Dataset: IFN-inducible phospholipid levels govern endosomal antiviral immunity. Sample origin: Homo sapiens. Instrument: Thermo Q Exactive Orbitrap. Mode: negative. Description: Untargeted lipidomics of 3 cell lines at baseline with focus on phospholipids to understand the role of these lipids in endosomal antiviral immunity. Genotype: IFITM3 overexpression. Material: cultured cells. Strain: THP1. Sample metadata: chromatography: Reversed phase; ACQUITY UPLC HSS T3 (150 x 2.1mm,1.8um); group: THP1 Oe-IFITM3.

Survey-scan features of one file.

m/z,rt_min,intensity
427.323,9.29,3.4e4
333.230,9.29,2.3e4
379.236,9.29,8.2e3
541.308,9.29,6.2e3
325.313,9.29,5.2e3
183.005,9.31,9.1e3
503.151,9.31,7.5e3
506.150,9.31,7.1e3
235.954,9.31,6.3e3
155.107,9.31,6.0e3
164.895,9.31,5.6e3
872.604,9.31,5.4e3
641.270,9.31,5.1e3
355.287,9.31,3.1e4
485.350,9.31,1.2e4
715.551,9.31,9.3e3
811.534,9.31,8.3e3
552.369,9.31,7.9e3
296.224,9.31,5.7e3
507.149,9.33,9.7e3
520.179,9.33,7.6e3
314.169,9.33,7.3e3
697.442,9.33,5.9e3
473.284,9.33,5.9e3
208.935,9.33,5.9e3
363.253,9.35,8.3e4
613.526,9.35,7.0e4
366.227,9.35,5.7e4
491.325,9.35,3.5e4
727.613,9.35,3.2e4
205.598,9.35,2.7e4
327.255,9.35,2.2e4
397.171,9.35,2.2e4
431.241,9.35,2.1e4
605.411,9.35,2.0e4
755.430,9.35,7.9e3
235.135,9.35,6.4e3
213.114,9.35,6.1e3
166.087,9.35,5.7e3
475.202,9.35,5.3e3
415.308,9.38,6.0e4
401.292,9.38,4.1e4
282.245,9.38,1.5e4
241.073,9.38,7.4e3
422.082,9.38,6.5e3
205.160,9.38,6.0e3
859.630,9.38,5.4e3
596.136,9.38,5.4e3
835.537,9.38,4.9e3
393.287,9.40,1.7e4
509.149,9.40,1.5e4
473.308,9.42,5.3e4
469.268,9.42,1.5e4
557.205,9.42,8.2e3
493.365,9.42,8.0e3
819.639,9.42,6.8e3
808.516,9.42,6.6e3
646.296,9.42,4.8e3
869.696,9.44,1.1e4
253.182,9.44,6.6e3
559.362,9.45,9.4e3
511.149,9.45,5.7e3
536.168,9.46,2.4e4
180.878,9.46,6.9e3
158.939,9.46,6.7e3
199.098,9.46,5.0e3
554.385,9.48,2.1e4
568.401,9.48,1.6e4
872.642,9.48,7.0e3
702.545,9.48,6.8e3
165.067,9.48,5.5e3
201.859,9.48,4.6e3
315.895,9.48,4.5e3
476.327,9.49,8.4e3
403.308,9.49,7.9e3
369.303,9.49,5.7e3
850.648,9.50,7.9e3
762.526,9.50,6.6e3
679.406,9.50,5.2e3
549.295,9.51,1.1e4
532.305,9.51,9.9e3
332.175,9.51,6.6e3
385.173,9.51,5.9e3
521.329,9.51,5.4e3
1384.881,9.51,5.0e3
207.139,9.51,4.9e3
828.578,9.51,4.6e3
546.320,9.52,9.7e3
494.214,9.52,6.3e3
417.182,9.52,5.2e3
595.373,9.52,5.0e3
868.692,9.54,2.0e4
721.453,9.54,6.2e3
855.679,9.54,1.1e4
803.604,9.54,7.4e3
314.169,9.54,5.6e3
844.650,9.54,5.6e3
283.259,9.55,8.0e3
219.978,9.55,5.0e3
871.666,9.57,1.1e4
232.925,9.57,6.2e3
852.618,9.57,6.0e3
524.095,9.57,5.5e3
537.169,9.59,1.1e4
235.135,9.59,6.5e3
411.167,9.59,5.5e3
288.949,9.59,5.4e3
229.145,9.60,5.4e3
409.247,9.62,1.8e4
1465.973,9.62,9.7e3
754.575,9.62,6.2e3
432.196,9.62,5.2e3
466.332,9.65,2.5e4
854.677,9.65,1.9e4
210.932,9.65,7.3e3
199.098,9.65,6.8e3
461.161,9.65,5.4e3
455.252,9.66,1.4e4
828.578,9.66,7.5e3
511.150,9.66,7.5e3
303.234,9.66,7.4e3
421.301,9.66,7.0e3
242.874,9.66,6.6e3
167.082,9.66,6.3e3
797.403,9.66,6.0e3
189.861,9.66,5.8e3
814.562,9.68,7.5e3
834.532,9.68,6.9e3
616.322,9.68,6.3e3
621.192,9.68,6.2e3
508.151,9.68,6.0e3
291.009,9.68,5.5e3
425.183,9.68,5.2e3
325.313,9.68,5.0e3
900.536,9.70,1.4e4
368.248,9.70,9.1e3
201.113,9.70,5.3e3
865.506,9.71,1.7e4
656.193,9.71,9.2e3
283.212,9.71,6.3e3
821.611,9.71,6.0e3
258.902,9.71,5.8e3
307.266,9.73,5.0e4
699.500,9.73,9.7e3
642.380,9.74,5.5e3
899.534,9.76,2.8e4
507.381,9.76,9.4e3
176.083,9.76,7.2e3
875.661,9.78,7.3e3
173.082,9.78,6.6e3
417.182,9.78,5.8e3
223.134,9.78,5.3e3
575.352,9.80,1.5e4
481.286,9.80,5.7e3
579.217,9.81,1.6e4
493.366,9.81,1.2e4
432.196,9.81,7.2e3
750.544,9.81,7.0e3
641.270,9.81,6.3e3
239.872,9.81,4.9e3
395.268,9.83,1.8e4
178.880,9.83,1.5e4
638.183,9.83,1.3e4
599.253,9.83,1.2e4
535.388,9.83,7.6e3
158.939,9.83,7.3e3
269.177,9.83,6.6e3
356.162,9.83,6.3e3
524.095,9.83,6.0e3
740.563,9.85,9.2e3
180.859,9.85,8.5e3
209.005,9.85,8.4e3
554.315,9.88,4.9e4
867.521,9.88,1.2e4
492.321,9.88,9.8e3
489.346,9.88,9.3e3
651.302,9.88,7.7e3
344.980,9.88,7.4e3
763.524,9.88,5.5e3
295.265,9.90,4.5e4
537.325,9.90,2.9e4
551.341,9.90,1.9e4
778.569,9.90,9.9e3
517.218,9.90,6.6e3
479.376,9.92,2.6e4
875.534,9.92,1.6e4
201.150,9.92,6.1e3
716.562,9.92,6.0e3
206.007,9.92,5.6e3
714.547,9.93,1.9e4
635.308,9.93,1.2e4
494.214,9.93,1.1e4
387.116,9.93,7.4e3
762.525,9.93,7.3e3
766.583,9.93,6.7e3
177.860,9.93,6.0e3
538.319,9.95,4.6e4
848.644,9.95,3.9e4
899.534,9.95,3.0e4
521.329,9.95,3.0e4
843.522,9.95,2.9e4
475.324,9.95,2.6e4
817.507,9.95,2.1e4
559.356,9.95,2.1e4
535.345,9.95,1.6e4
816.579,9.97,1.1e4
873.522,9.97,6.6e3
237.951,10.01,1.1e4
178.966,10.01,5.2e3
255.247,10.04,8.8e3
817.582,10.04,7.2e3
289.947,10.04,7.1e3
782.500,10.04,6.4e3
404.106,10.04,6.4e3
314.169,10.04,5.2e3
903.564,10.05,8.8e4
758.501,10.05,9.8e3
1384.880,10.05,8.4e3
901.550,10.07,8.3e4
403.308,10.07,5.0e4
417.324,10.07,3.6e4
527.398,10.07,1.5e4
161.936,10.07,7.1e3
850.649,10.07,6.4e3
250.146,10.07,6.0e3
415.324,10.10,5.7e4
224.933,10.10,8.5e3
872.603,10.12,1.3e4
288.949,10.12,1.1e4
257.926,10.12,1.1e4
239.068,10.12,7.8e3
708.530,10.12,7.3e3
877.549,10.14,2.3e4
812.549,10.14,2.0e4
811.534,10.14,1.5e4
1337.873,10.14,1.2e4
872.643,10.14,8.9e3
176.083,10.14,8.7e3
324.156,10.14,7.5e3
158.893,10.14,7.3e3
762.527,10.14,6.7e3
621.192,10.14,6.7e3
770.574,10.16,1.1e4
475.176,10.16,9.1e3
203.930,10.16,7.1e3
461.335,10.19,3.5e4
519.350,10.19,2.5e4
193.927,10.19,7.7e3
176.895,10.19,6.0e3
551.196,10.21,9.9e3
535.388,10.21,9.5e3
766.584,10.21,9.4e3
743.546,10.21,7.7e3
847.587,10.21,7.4e3
383.318,10.23,7.8e4
769.506,10.23,3.9e4
929.581,10.23,3.8e4
843.681,10.23,2.0e4
205.962,10.23,1.2e4
858.587,10.23,1.1e4
223.935,10.23,9.7e3
302.964,10.23,8.9e3
465.130,10.23,8.9e3
283.212,10.23,7.2e3
219.978,10.23,6.9e3
155.874,10.23,6.7e3
196.994,10.26,9.4e3
461.161,10.26,8.9e3
483.330,10.26,8.9e3
828.579,10.26,7.6e3
901.550,10.28,8.2e4
828.661,10.28,5.6e4
578.216,10.28,3.7e4
793.506,10.28,1.9e4
1265.986,10.28,1.1e4
784.517,10.28,1.1e4
1195.817,10.28,7.9e3
616.322,10.28,6.5e3
782.654,10.30,1.1e4
903.564,10.33,7.1e4
585.401,10.33,1.5e4
837.551,10.33,1.1e4
522.324,10.35,8.9e4
329.271,10.35,8.2e4
459.228,10.35,8.0e4
445.212,10.35,6.7e4
201.889,10.35,6.4e4
687.581,10.35,6.4e4
495.306,10.35,6.3e4
367.227,10.35,5.3e4
446.210,10.35,5.0e4
450.247,10.35,5.0e4
607.428,10.35,5.0e4
842.676,10.35,4.9e4
419.241,10.35,4.6e4
561.225,10.35,3.7e4
447.272,10.35,3.6e4
381.242,10.35,3.3e4
845.651,10.35,3.3e4
795.521,10.35,3.3e4
436.231,10.35,3.2e4
343.221,10.35,3.1e4
685.405,10.35,3.0e4
465.177,10.35,2.8e4
423.184,10.35,2.5e4
527.216,10.35,2.5e4
316.892,10.35,2.5e4
427.239,10.35,2.4e4
565.381,10.35,2.4e4
516.221,10.35,2.3e4
209.949,10.35,2.2e4
799.492,10.35,2.1e4
462.203,10.35,2.0e4
421.301,10.35,2.0e4
432.195,10.35,1.9e4
673.484,10.35,1.8e4
501.244,10.35,1.7e4
272.884,10.35,1.7e4
517.217,10.35,1.5e4
507.382,10.35,1.5e4
515.259,10.35,1.3e4
919.604,10.35,1.2e4
513.200,10.35,1.1e4
163.840,10.35,1.1e4
210.932,10.35,9.0e3
268.193,10.35,8.8e3
575.241,10.37,1.4e4
172.958,10.37,1.3e4
189.861,10.37,8.9e3
575.187,10.37,8.7e3
760.517,10.39,4.3e4
905.578,10.39,2.8e4
752.564,10.39,2.6e4
732.486,10.39,1.4e4
402.133,10.39,1.3e4
425.183,10.39,1.1e4
276.993,10.39,1.0e4
515.219,10.42,5.4e4
683.317,10.42,2.6e4
776.584,10.42,2.3e4
900.598,10.42,1.5e4
1365.980,10.42,1.4e4
796.521,10.42,1.2e4
158.978,10.42,9.4e3
1265.987,10.42,9.0e3
217.040,10.42,8.9e3
831.508,10.44,5.2e4
707.597,10.44,2.7e4
849.601,10.44,2.0e4
746.566,10.44,1.5e4
441.339,10.46,7.8e4
743.491,10.46,2.5e4
758.573,10.46,1.6e4
796.591,10.46,1.6e4
690.608,10.46,1.4e4
162.019,10.46,1.0e4
473.308,10.46,9.6e3
821.537,10.49,6.1e4
519.350,10.49,4.0e4
201.906,10.49,3.1e4
383.355,10.49,1.7e4
174.002,10.49,1.4e4
295.229,10.49,9.4e3
854.676,10.51,1.9e4
797.555,10.51,1.4e4
872.644,10.51,9.7e3
846.626,10.53,6.0e4
745.508,10.53,3.8e4
727.552,10.53,1.7e4
655.566,10.53,1.4e4
208.940,10.53,9.8e3
704.623,10.53,9.5e3
779.605,10.56,1.4e4
789.588,10.56,1.1e4
769.506,10.58,5.4e4
868.692,10.58,1.5e4
492.348,10.58,1.4e4
262.977,10.58,1.1e4
180.859,10.58,1.0e4
189.017,10.58,9.5e3
200.174,10.58,8.3e3
766.583,10.58,7.5e3
797.536,10.60,6.1e4
225.927,10.60,1.2e4
189.861,10.60,8.0e3
869.522,10.63,7.5e4
907.539,10.63,2.3e4
154.947,10.63,1.8e4
750.545,10.63,1.0e4
871.666,10.63,9.9e3
335.297,10.65,1.5e4
840.542,10.65,1.4e4
587.510,10.65,1.2e4
461.162,10.65,1.1e4
213.016,10.65,1.0e4
841.527,10.67,5.9e4
257.926,10.67,1.3e4
643.418,10.67,1.1e4
691.540,10.67,1.1e4
543.362,10.70,7.1e4
